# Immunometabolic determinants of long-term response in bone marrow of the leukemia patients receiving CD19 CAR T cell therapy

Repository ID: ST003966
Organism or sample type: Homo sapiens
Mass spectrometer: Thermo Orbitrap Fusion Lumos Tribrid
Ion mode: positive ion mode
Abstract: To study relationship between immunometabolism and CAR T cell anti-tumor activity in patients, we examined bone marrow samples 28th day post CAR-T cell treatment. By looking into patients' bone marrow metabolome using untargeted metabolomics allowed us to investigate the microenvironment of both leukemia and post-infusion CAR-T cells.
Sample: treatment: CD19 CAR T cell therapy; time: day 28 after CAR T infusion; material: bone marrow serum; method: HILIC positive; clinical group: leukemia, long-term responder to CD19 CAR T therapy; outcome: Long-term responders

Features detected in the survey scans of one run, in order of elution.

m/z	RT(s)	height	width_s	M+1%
178.2886	263	8.0e5	6	-
287.1096	263	1.8e5	35	-
137.0484	263	1.5e6	9	11
125.0709	263	9.6e5	33	-
108.0556	263	9.1e5	3	-
239.9943	263	1.8e5	11	-
308.0857	263	1.5e5	4	-
236.9712	264	1.8e5	8	-
294.2067	264	1.8e5	13	-
136.0619	264	1.6e5	23	-
154.0611	265	1.3e6	8	11
165.1134	265	5.3e5	49	-
207.1240	265	2.3e5	13	-
482.4051	265	2.1e5	48	-
154.0723	265	1.8e5	7	-
786.5995	265	1.8e5	26	-
112.0505	266	1.5e6	8	-
286.1035	266	9.8e5	12	-
262.1439	266	5.1e5	41	-
119.0351	266	3.1e5	15	-
424.3632	266	2.3e5	10	-
84.0807	266	2.0e5	5	-
110.0349	266	4.6e5	13	-
268.1040	266	4.0e5	8	-
416.2644	266	2.7e5	46	-
175.0016	266	2.2e5	7	-
295.0668	266	1.9e5	5	-
142.1227	266	1.7e5	37	-
214.1437	266	1.7e5	29	-
258.9530	266	1.7e5	6	-
102.0913	267	3.5e5	13	-
304.0109	267	1.7e5	8	-
108.0555	267	1.1e6	3	-
142.0862	267	2.9e5	21	-
147.0553	268	3.9e5	40	-
267.1423	268	2.2e5	34	-
129.0658	268	1.4e6	6	8
125.0709	268	1.1e6	5	-
307.0069	268	3.4e5	11	-
149.0710	268	1.9e5	46	-
